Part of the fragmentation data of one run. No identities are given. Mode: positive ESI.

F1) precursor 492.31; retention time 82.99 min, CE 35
# Vs (above 70% of base peak)
351.26, 474.20

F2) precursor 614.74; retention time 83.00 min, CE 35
# Vs (above 70% of base peak)
596.28
# S (30-70%)
597.25
# M (10-30%)
578.37, 515.63, 570.01, 389.46, 579.32, 558.10, 277.17, 568.48, 464.12, 448.92, 364.18
# W (below 10%)
475.20, 468.25, 556.46, 526.56, 598.37, 560.17, 427.31, 426.32, 383.17, 492.37, 451.06, 587.92, 582.40, 514.97, 447.52, 352.17, 439.19, 257.18, 541.37, 605.73, 380.01, 453.28, 329.16

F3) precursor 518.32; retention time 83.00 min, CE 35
# Vs (above 70% of base peak)
500.35
# S (30-70%)
184.03

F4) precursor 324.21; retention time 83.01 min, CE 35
# Vs (above 70% of base peak)
268.13

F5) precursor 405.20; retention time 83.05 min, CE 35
# Vs (above 70% of base peak)
307.20
# S (30-70%)
387.15, 233.17
# M (10-30%)
215.12
# W (below 10%)
154.91

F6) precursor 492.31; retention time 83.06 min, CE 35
# Vs (above 70% of base peak)
351.33
# S (30-70%)
474.19

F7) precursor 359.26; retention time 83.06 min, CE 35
# Vs (above 70% of base peak)
341.21
# M (10-30%)
251.27, 340.59, 265.28, 342.13
# W (below 10%)
315.25, 323.25, 253.23, 349.60, 343.12

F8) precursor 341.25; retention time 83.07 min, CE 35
# Vs (above 70% of base peak)
325.18
# W (below 10%)
307.28

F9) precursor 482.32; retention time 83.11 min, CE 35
# Vs (above 70% of base peak)
464.37
# S (30-70%)
184.06

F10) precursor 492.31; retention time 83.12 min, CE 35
# Vs (above 70% of base peak)
351.34
# S (30-70%)
474.18

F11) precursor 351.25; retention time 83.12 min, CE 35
# Vs (above 70% of base peak)
259.24
# S (30-70%)
277.25, 241.18, 333.21
# M (10-30%)
161.01, 147.02, 231.19, 134.98, 159.08, 132.94
# W (below 10%)
149.14, 175.09, 144.95, 173.03, 185.02, 199.10, 121.08, 187.06, 261.18, 220.99, 305.15, 293.29, 170.92, 205.07, 165.06, 289.18, 295.15, 163.04, 104.96, 207.01, 193.07, 119.01, 213.10, 341.98, 177.09, 195.27

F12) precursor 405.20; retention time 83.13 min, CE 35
# Vs (above 70% of base peak)
308.26, 388.20
# M (10-30%)
234.26, 216.23, 154.92, 214.96
# W (below 10%)
155.80, 389.26, 279.77, 397.65, 233.17, 339.37

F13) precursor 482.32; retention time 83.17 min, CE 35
# Vs (above 70% of base peak)
464.37
# S (30-70%)
184.05

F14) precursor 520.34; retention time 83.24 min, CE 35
# Vs (above 70% of base peak)
502.34, 183.96

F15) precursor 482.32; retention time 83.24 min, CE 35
# Vs (above 70% of base peak)
464.32
# S (30-70%)
183.92

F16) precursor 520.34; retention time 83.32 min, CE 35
# Vs (above 70% of base peak)
502.44
# S (30-70%)
184.04

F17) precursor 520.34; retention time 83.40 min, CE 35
# Vs (above 70% of base peak)
502.35
# S (30-70%)
184.07

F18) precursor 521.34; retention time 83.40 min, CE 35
# Vs (above 70% of base peak)
503.36
# S (30-70%)
183.98
# M (10-30%)
502.44
# W (below 10%)
185.06

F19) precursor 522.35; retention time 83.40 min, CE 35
# Vs (above 70% of base peak)
504.38
# S (30-70%)
503.33, 183.99
# M (10-30%)
185.03
# W (below 10%)
186.04

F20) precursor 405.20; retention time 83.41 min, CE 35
# Vs (above 70% of base peak)
307.30
# S (30-70%)
387.23, 233.19
# M (10-30%)
215.10

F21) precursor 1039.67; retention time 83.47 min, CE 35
# Vs (above 70% of base peak)
520.39
# M (10-30%)
502.44
# W (below 10%)
623.33, 534.38

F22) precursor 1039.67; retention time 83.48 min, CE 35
# Vs (above 70% of base peak)
520.34
# S (30-70%)
502.38
# M (10-30%)
521.31, 623.20
# W (below 10%)
503.47, 534.41

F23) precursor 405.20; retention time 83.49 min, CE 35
# Vs (above 70% of base peak)
307.26
# S (30-70%)
387.14, 233.15
# M (10-30%)
215.15
# W (below 10%)
154.85

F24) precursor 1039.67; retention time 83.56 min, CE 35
# Vs (above 70% of base peak)
520.41
# S (30-70%)
502.34
# W (below 10%)
623.28, 534.38

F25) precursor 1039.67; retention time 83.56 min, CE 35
# Vs (above 70% of base peak)
520.32
# S (30-70%)
502.37
# M (10-30%)
521.32, 623.25
# W (below 10%)
503.38, 534.34

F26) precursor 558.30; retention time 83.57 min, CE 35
# Vs (above 70% of base peak)
499.18
# W (below 10%)
259.03, 522.13, 284.20

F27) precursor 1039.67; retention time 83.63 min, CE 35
# Vs (above 70% of base peak)
520.40
# S (30-70%)
502.34
# W (below 10%)
534.45, 623.20

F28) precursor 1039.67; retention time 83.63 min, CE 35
# Vs (above 70% of base peak)
520.30
# S (30-70%)
502.35
# M (10-30%)
521.34, 623.25
# W (below 10%)
503.44, 534.36

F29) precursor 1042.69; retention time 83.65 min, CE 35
# Vs (above 70% of base peak)
522.35, 521.34, 520.45
# S (30-70%)
503.36
# M (10-30%)
504.38, 502.37, 523.45, 624.23, 535.40, 625.29
# W (below 10%)
536.41, 505.44

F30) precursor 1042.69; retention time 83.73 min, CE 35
# Vs (above 70% of base peak)
521.33, 522.32
# S (30-70%)
520.31, 503.38
# M (10-30%)
504.42, 502.35, 523.34
# W (below 10%)
625.29, 624.32, 535.39, 505.48, 623.28, 536.39

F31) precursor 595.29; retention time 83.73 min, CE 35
# Vs (above 70% of base peak)
335.25
# M (10-30%)
577.26
# W (below 10%)
576.60, 243.26, 559.33, 317.27

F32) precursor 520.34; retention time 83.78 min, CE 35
# Vs (above 70% of base peak)
502.42
# M (10-30%)
184.03

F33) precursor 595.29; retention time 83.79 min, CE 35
# Vs (above 70% of base peak)
335.24
# M (10-30%)
577.14
# W (below 10%)
317.30, 559.33, 243.18

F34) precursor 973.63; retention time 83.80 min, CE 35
# Vs (above 70% of base peak)
811.17
# S (30-70%)
955.09, 520.54
# M (10-30%)
665.32, 435.64, 891.37
# W (below 10%)
844.25, 522.47, 929.59

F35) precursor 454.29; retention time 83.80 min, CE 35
# Vs (above 70% of base peak)
437.21
# S (30-70%)
314.26
# M (10-30%)
313.24
# W (below 10%)
394.07

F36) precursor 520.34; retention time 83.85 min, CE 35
# Vs (above 70% of base peak)
502.33
# S (30-70%)
183.97

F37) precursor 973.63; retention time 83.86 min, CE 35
# Vs (above 70% of base peak)
914.34, 875.55, 454.53, 935.53
# S (30-70%)
283.32

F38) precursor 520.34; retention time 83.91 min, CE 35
# Vs (above 70% of base peak)
502.34
# S (30-70%)
184.00

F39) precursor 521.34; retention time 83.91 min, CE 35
# Vs (above 70% of base peak)
503.39
# S (30-70%)
183.98
# M (10-30%)
502.57
# W (below 10%)
185.04

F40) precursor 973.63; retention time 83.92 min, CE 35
# Vs (above 70% of base peak)
891.55
# S (30-70%)
454.39, 666.97, 421.40, 419.38, 453.36, 522.24
# M (10-30%)
955.42

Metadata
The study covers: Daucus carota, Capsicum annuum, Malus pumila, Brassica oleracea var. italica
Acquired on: LTQ-FT (Thermo Fisher Scientific)
Sample: organism: Brassica oleracea var. italica; isolate: KDRI2022_SE62_KP002; tissue: stalk and floret
Project: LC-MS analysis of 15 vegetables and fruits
